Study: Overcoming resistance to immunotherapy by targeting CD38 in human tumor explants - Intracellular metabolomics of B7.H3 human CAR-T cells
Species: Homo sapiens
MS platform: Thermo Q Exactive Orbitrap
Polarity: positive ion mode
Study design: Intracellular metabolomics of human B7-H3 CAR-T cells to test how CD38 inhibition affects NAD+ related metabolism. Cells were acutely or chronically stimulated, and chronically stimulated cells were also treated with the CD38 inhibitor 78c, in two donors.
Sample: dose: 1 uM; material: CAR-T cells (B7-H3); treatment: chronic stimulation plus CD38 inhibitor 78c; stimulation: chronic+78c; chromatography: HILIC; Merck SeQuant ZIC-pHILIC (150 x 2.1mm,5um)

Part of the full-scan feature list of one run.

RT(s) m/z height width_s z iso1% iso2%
284 392.119 1.9e6 20 1 19 -
284 327.011 1.8e6 23 1 15 -
284 334.113 1.0e6 16 - - -
284 300.069 7.1e5 14 - - -
284 252.098 4.0e5 37 - - -
284 84.064 2.9e5 41 - - -
284 342.130 2.5e5 23 - - -
284 282.117 2.5e5 14 - - -
285 155.045 1.1e6 29 - - -
285 455.139 5.2e5 15 - - -
285 229.155 4.1e5 22 - - -
285 337.114 3.6e5 29 - - -
285 113.023 3.3e5 23 - - -
285 272.076 2.5e5 20 - - -
285 174.113 2.4e5 12 - - -
285 229.199 2.4e5 251 - - -
286 309.127 7.3e5 32 - - -
286 146.081 5.2e5 44 - - -
286 295.140 4.7e5 38 - - -
286 270.109 4.6e5 20 - - -
286 375.099 4.1e5 41 - - -
286 235.069 3.9e5 21 - - -
286 255.109 2.8e5 24 - - -
287 305.077 6.3e5 22 - - -
287 144.139 4.3e5 52 - - -
287 466.167 3.8e5 16 - - -
287 229.109 3.7e5 31 - - -
288 245.113 1.9e6 26 - - -
288 163.098 1.6e6 17 - - -
288 169.109 1.0e6 5 - - -
288 217.120 9.9e5 8 - - -
288 194.104 9.5e5 5 - - -
288 192.087 9.2e5 5 - - -
288 164.093 8.0e5 8 - - -
288 191.093 7.6e5 36 - - -
288 178.109 7.3e5 12 - - -
288 263.124 6.4e5 19 - - -
288 124.051 4.3e5 13 - - -
288 241.119 4.2e5 29 - - -
288 155.101 3.6e5 17 - - -
288 230.104 3.2e5 16 - - -
288 262.130 3.1e5 20 - - -
288 162.103 3.1e5 13 - - -
288 264.108 2.7e5 45 - - -
288 244.130 2.7e5 13 - - -
288 198.124 2.7e5 56 - - -
288 298.140 2.4e5 20 - - -
290 176.108 6.9e5 15 - - -
291 113.071 1.9e6 15 - - -
291 114.073 9.4e5 16 - - -
291 176.103 4.4e5 12 - - -
291 174.107 3.9e5 19 - - -
291 218.212 2.4e5 8 - - -
292 454.135 2.3e6 15 - - -
292 248.151 1.8e6 19 1 14 -
292 152.108 1.4e6 16 - - -
292 140.080 1.2e6 15 - - -
292 463.159 8.5e5 15 - - -
292 118.065 6.0e5 17 - - -
292 414.246 3.9e5 20 - - -
292 270.133 3.0e5 17 - - -
292 144.081 2.5e5 16 - - -
293 158.090 1.1e6 16 - - -
293 217.140 8.8e5 17 - - -
293 103.054 6.6e5 19 - - -
293 199.117 6.6e5 16 - - -
293 110.078 3.1e5 14 - - -
293 127.098 2.6e5 15 - - -
294 231.124 6.4e5 20 - - -
294 186.088 3.1e5 26 - - -
294 151.061 2.9e5 16 - - -
294 198.113 2.6e5 38 - - -
295 178.118 6.4e5 16 - - -
297 169.085 6.6e5 15 - - -
297 176.124 4.2e5 14 - - -
297 220.077 3.7e5 14 - - -
297 400.245 2.6e5 164 - - -
297 344.124 2.4e5 33 - - -
298 114.066 1.4e6 14 - - -
298 128.107 5.4e5 35 - - -
298 288.091 4.7e5 31 - - -
298 286.188 4.4e5 13 - - -
298 129.111 4.0e5 8 - - -
298 176.082 2.6e5 22 - - -
298 271.130 2.5e5 29 - - -
299 290.087 9.6e5 80 - - -
299 158.045 6.7e5 17 - - -
299 347.078 4.5e5 62 - - -
299 315.119 4.5e5 98 - - -
299 328.114 3.7e5 37 - - -
299 284.124 3.4e5 49 - - -
300 242.114 2.2e6 27 - - -
300 127.050 1.1e6 31 - - -
300 200.103 7.6e5 23 - - -
300 301.103 7.6e5 20 - - -
300 243.061 6.5e5 31 - - -
300 202.129 2.8e5 10 - - -
300 181.061 2.4e5 37 - - -
302 113.035 5.8e5 34 - - -
304 295.158 3.1e5 28 - - -
304 291.082 2.6e5 12 - - -
305 151.098 2.4e6 7 - - -
305 97.076 2.3e6 6 - - -
305 101.071 2.1e6 7 - - -
305 168.113 1.8e6 24 - - -
305 127.087 1.8e6 7 - - -
305 179.093 1.7e6 7 - - -
305 193.109 1.6e6 7 - - -
305 155.093 1.6e6 7 - - -
305 123.067 1.5e6 7 - - -
305 169.109 1.4e6 7 - - -
305 170.093 1.4e6 10 - - -
305 181.109 1.2e6 7 - - -
305 194.104 1.1e6 7 - - -
305 149.082 1.1e6 19 - - -
305 144.113 1.1e6 6 - - -
305 156.077 1.1e6 7 - - -
305 208.120 9.8e5 7 - - -
305 145.097 9.6e5 6 - - -
305 126.103 9.5e5 7 - - -
305 115.087 9.2e5 10 - - -
305 139.098 9.1e5 14 - - -
305 130.098 9.1e5 6 - - -
305 205.109 9.0e5 13 - - -
305 206.104 8.9e5 7 - - -
305 217.120 8.7e5 10 - - -
305 165.114 8.7e5 73 - - -
305 141.077 8.6e5 13 - - -
305 192.087 8.5e5 10 - - -
305 197.104 8.5e5 12 - - -
305 164.093 8.4e5 10 - - -
305 232.119 8.4e5 12 - - -
305 177.114 8.4e5 12 - - -
305 102.066 8.3e5 9 - - -
305 232.094 8.3e5 12 - - -
305 150.103 8.3e5 7 - - -
305 85.076 8.2e5 10 - - -
305 131.082 7.4e5 14 - - -
305 117.066 7.3e5 6 - - -
305 251.124 7.0e5 21 - - -
305 195.124 6.7e5 7 - - -
305 259.130 6.5e5 14 - - -
305 183.124 6.3e5 15 - - -
305 209.104 6.2e5 13 - - -
305 223.119 5.9e5 7 - - -
305 142.098 5.8e5 17 - - -
305 285.072 5.7e5 42 - - -
305 246.135 5.5e5 7 - - -
305 183.088 5.5e5 6 - - -
305 195.088 5.5e5 7 - - -
305 221.114 5.1e5 12 - - -
305 247.130 4.9e5 29 - - -
305 172.108 4.8e5 12 - - -
305 222.135 4.5e5 8 - - -
305 229.120 4.5e5 9 - - -
305 279.059 4.4e5 35 - - -
305 153.114 4.3e5 9 - - -
305 221.104 4.1e5 35 - - -
305 217.109 3.7e5 8 - - -
305 156.113 3.5e5 19 - - -
305 177.077 3.4e5 20 - - -
305 274.141 3.3e5 6 - - -
305 258.135 3.3e5 9 - - -
305 243.135 3.3e5 8 - - -
305 192.125 3.2e5 12 - - -
305 298.140 3.1e5 15 - - -
305 249.135 3.0e5 45 - - -
305 231.135 3.0e5 8 - - -
305 338.342 2.9e5 102 - - -
305 100.051 2.7e5 9 - - -
305 207.088 2.6e5 27 - - -
306 276.144 9.0e5 30 - - -
306 199.072 8.2e5 21 - - -
306 175.072 6.4e5 28 - - -
306 174.057 4.1e5 56 - - -
306 257.094 3.7e5 34 - - -
306 108.056 2.3e5 56 - - -
307 244.082 5.1e5 30 - - -
307 239.114 2.6e5 13 - - -
308 189.074 1.3e6 17 - - -
308 189.087 8.5e5 59 - - -
308 236.114 4.9e5 30 - - -
308 244.119 3.6e5 27 - - -
308 87.055 3.0e5 42 - - -
308 203.093 2.6e5 19 - - -
309 415.099 1.6e6 35 1 22 -
309 273.119 1.1e6 19 - - -
309 202.095 5.1e5 23 - - -
309 100.076 4.6e5 26 - - -
309 120.102 4.0e5 13 - - -
309 331.114 3.5e5 51 - - -
309 148.066 3.3e5 60 - - -
309 158.124 3.3e5 8 - - -
311 294.155 1.9e6 34 - - -
311 291.119 1.8e6 20 1 15 -
311 123.081 1.5e6 16 - - -
311 259.093 7.5e5 21 - - -
311 331.131 5.4e5 12 - - -
311 206.093 3.3e5 72 - - -
311 308.620 3.1e5 31 - - -
